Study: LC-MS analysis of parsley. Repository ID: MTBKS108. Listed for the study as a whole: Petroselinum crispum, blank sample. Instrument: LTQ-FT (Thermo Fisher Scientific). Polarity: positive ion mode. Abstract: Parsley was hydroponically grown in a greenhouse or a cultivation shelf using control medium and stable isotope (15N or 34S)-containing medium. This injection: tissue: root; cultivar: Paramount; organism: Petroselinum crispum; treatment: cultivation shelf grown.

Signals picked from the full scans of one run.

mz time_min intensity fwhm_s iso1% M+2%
332.223 92.32 2.3e4 24 12 -
474.381 92.32 1.9e4 24 16 -
273.186 92.36 3.7e4 18 12 -
362.233 92.54 6.6e4 18 16 -
615.483 92.54 1.7e4 18 23 -
259.170 92.58 2.3e4 18 14 -
345.207 92.71 5.0e4 21 14 -
386.234 92.71 2.8e4 18 17 -
303.196 92.71 2.6e4 21 14 -
243.175 92.71 1.6e4 24 15 -
473.255 92.84 7.1e4 21 21 1
617.434 92.89 2.2e4 14 28 3
619.413 92.89 2.0e4 16 24 5
376.195 92.93 6.2e4 19 13 2
354.320 93.02 1.6e4 281 14 -
193.086 93.25 5.1e4 8 - -
436.234 93.38 2.6e4 16 14 -
413.158 93.42 8.9e4 24 18 1
193.086 93.42 8.0e4 21 8 -
408.203 93.42 7.6e4 21 17 -
422.219 93.42 7.0e4 26 16 -
475.246 93.42 5.1e4 21 18 -
357.207 93.42 2.1e4 26 16 -
824.419 93.60 8.5e4 32 45 4
827.389 93.69 6.6e4 19 34 6
382.260 93.69 6.5e4 21 16 1
396.276 93.69 4.1e4 19 14 -
403.190 93.69 3.7e4 16 13 3
387.216 93.69 2.5e4 16 15 -
619.414 93.77 2.0e4 19 27 -
391.264 93.86 3.2e4 21 17 2
346.239 93.86 1.6e4 21 15 -
407.114 94.00 1.6e4 18 16 -
471.248 94.04 2.8e4 10 - -
512.274 94.04 2.4e4 10 - -
287.201 94.08 3.0e4 18 12 -
437.125 94.49 2.1e4 16 11 -
477.156 94.62 4.0e4 19 16 -
327.272 94.67 8.9e4 105 - -
527.354 94.84 1.0e5 18 32 4
467.332 94.84 6.9e4 18 30 3
628.402 94.84 5.5e4 18 32 6
587.376 94.84 3.7e4 15 30 5
285.186 94.84 3.2e4 18 12 -
284.202 94.84 1.8e4 23 13 -
568.381 94.84 1.7e4 15 32 -
485.343 94.84 1.6e4 13 27 -
555.461 94.88 1.6e4 23 25 -
505.318 95.01 2.0e4 15 20 -
447.231 95.05 2.6e4 18 18 -
440.318 95.05 2.3e4 18 20 -
431.257 95.05 2.2e4 18 21 -
373.254 95.05 1.6e4 18 21 -
259.170 95.17 2.2e4 21 11 -
359.223 95.31 3.6e4 13 14 -
355.155 95.31 2.5e4 21 12 -
507.167 95.39 4.0e4 18 15 -
205.196 95.39 2.4e4 13 - -
364.195 95.44 3.1e4 18 9 -
243.175 95.44 3.0e4 10 - -
205.195 95.52 3.2e4 7 11 -
527.354 95.56 5.3e4 15 27 4
485.343 95.56 2.0e4 18 27 -
205.196 95.65 3.4e4 18 - -
326.212 95.95 3.8e4 11 - -
327.216 96.26 1.9e4 16 - -
328.276 96.30 1.6e4 324 6 -
413.197 96.35 1.7e4 18 18 -
485.343 96.39 7.0e4 15 24 2
527.354 96.39 5.3e4 15 27 4
467.332 96.39 4.2e4 15 21 3
284.202 96.39 2.7e4 23 13 -
555.462 96.39 2.0e4 26 32 -
292.228 96.39 1.7e4 55 - -
378.244 96.77 7.7e4 21 18 -
292.228 96.77 2.5e4 32 11 -
329.248 96.86 6.7e4 10 - -
641.535 97.00 1.1e5 16 41 4
329.248 97.00 9.6e4 13 16 2
601.403 97.00 6.3e4 26 25 -
667.609 97.00 5.9e4 21 8 3
639.559 97.00 4.0e4 48 30 -
653.575 97.00 3.7e4 26 - -
644.594 97.00 3.4e4 26 12 2
327.233 97.00 1.5e4 18 15 21
327.272 97.04 1.0e5 129 - -
937.868 97.04 3.0e4 13 59 17
778.414 97.04 2.0e4 16 40 13
331.228 97.04 1.8e4 21 17 -
615.444 97.17 1.6e4 15 33 -
287.201 97.21 2.2e4 7 - -
603.418 97.25 6.1e4 17 25 4
245.191 97.25 3.3e4 10 15 -
877.603 97.33 9.8e4 12 51 9
632.434 97.33 6.1e4 17 31 6
489.375 97.33 4.2e4 17 23 -
245.191 97.33 4.1e4 15 12 -
287.201 97.33 3.7e4 12 14 -
817.581 97.33 3.4e4 12 37 11
843.673 97.33 3.0e4 17 49 9
573.396 97.33 2.7e4 17 29 -
424.286 97.33 2.6e4 20 21 -
389.249 97.37 8.2e4 20 21 2
471.364 97.37 7.8e4 17 24 3
513.375 97.37 5.5e4 17 23 4
572.412 97.37 5.5e4 15 27 -
944.721 97.37 3.4e4 17 47 11
591.407 97.37 3.2e4 17 28 5
278.212 97.37 2.0e4 20 13 -
205.196 97.53 2.5e4 13 10 -
403.234 97.66 4.8e4 18 12 -
327.272 97.71 9.2e4 52 - -
275.165 97.79 2.4e4 21 9 -
600.420 98.19 3.6e4 16 25 5
506.256 98.36 6.7e4 16 22 2
573.299 98.36 4.2e4 16 22 4
527.186 98.36 3.5e4 16 17 4
534.288 98.36 3.3e4 16 17 3
282.280 98.41 3.7e4 16 - -
339.233 98.58 2.1e4 21 14 -
396.186 98.71 2.0e4 24 - -
463.133 99.07 2.5e4 18 13 12
445.122 99.15 1.0e5 24 22 13
429.091 99.15 1.5e4 20 20 15
269.210 99.19 3.7e4 7 - -
1148.851 99.19 3.4e4 14 - -
282.280 99.23 7.0e4 14 - -
390.229 99.27 2.4e4 16 - -
599.412 99.31 8.3e4 26 28 6
369.171 99.31 5.6e4 20 14 -
640.572 99.31 5.3e4 32 - -
641.575 99.31 4.1e4 32 - -
233.045 99.31 2.3e4 17 - -
1252.164 99.31 2.0e4 32 - -
657.570 99.31 1.6e4 32 - -
291.160 99.41 1.7e4 19 - -
588.484 99.41 1.6e4 27 34 -
756.575 99.44 8.6e4 14 39 17
1009.825 99.44 8.2e4 14 58 18
869.764 99.44 7.6e4 25 59 11
801.662 99.44 6.7e4 14 45 15
679.527 99.44 5.3e4 14 43 8
268.203 99.44 3.8e4 20 23 -
489.375 99.44 3.6e4 16 36 -
941.724 99.44 2.6e4 12 69 24
923.713 99.44 2.4e4 14 54 24
571.457 99.44 1.9e4 21 31 -
964.820 99.44 1.7e4 29 - -
613.812 99.44 1.7e4 32 - -
553.418 99.44 1.6e4 16 37 -
962.237 99.44 1.6e4 29 - -
535.407 99.44 1.6e4 16 32 -
455.281 99.44 1.6e4 18 - -
327.272 99.48 1.0e5 39 - -
682.538 99.48 9.6e4 14 35 9
286.217 99.48 5.2e4 23 14 -
1095.941 99.48 3.1e4 16 91 38
453.343 99.48 2.0e4 18 34 -
1027.838 99.48 2.0e4 14 73 21
659.523 99.48 2.0e4 16 42 -
613.794 99.48 1.8e4 10 - -
517.714 99.48 1.8e4 29 - -
471.340 99.48 1.7e4 18 39 -
373.254 99.48 1.7e4 16 23 -
519.210 99.48 1.7e4 29 26 -
581.495 99.48 1.7e4 29 - -
843.092 99.48 1.6e4 25 - -
690.517 99.48 1.6e4 25 - -
562.951 99.48 1.5e4 29 - -
372.330 99.55 8.3e4 25 14 -
428.339 99.55 3.9e4 27 - -
951.847 99.58 5.4e4 29 72 -
1250.158 99.58 3.7e4 29 105 -
666.583 99.58 1.7e4 10 - -
569.438 99.61 6.3e4 12 33 -
581.506 99.61 1.6e4 32 - -
552.431 99.61 1.5e4 29 - -
342.256 99.68 3.3e4 20 21 -
649.562 99.80 6.1e4 21 26 4
355.286 99.80 1.6e4 17 15 -
282.280 100.04 7.9e4 14 - -
473.380 100.04 1.7e4 31 26 19
516.422 100.08 4.0e4 12 23 -
328.286 100.12 3.9e4 24 13 -
229.196 100.16 2.8e4 15 12 -
449.292 100.20 4.3e4 10 14 -
603.419 100.24 9.5e4 14 22 3
556.403 100.24 4.0e4 14 21 -
837.565 100.28 1.1e5 88 10 -
339.160 100.32 4.3e4 7 11 -
857.492 100.40 3.7e4 53 - -
661.389 100.47 2.9e4 12 27 -
393.244 100.47 2.3e4 12 - -
538.392 100.55 2.5e4 12 23 -
344.317 100.59 6.7e4 14 11 -
434.247 100.59 5.8e4 19 17 -
619.397 100.63 2.1e4 12 25 -
469.167 100.67 1.7e4 9 29 -
467.281 100.71 5.6e4 12 19 -
598.505 100.75 4.6e4 9 23 -
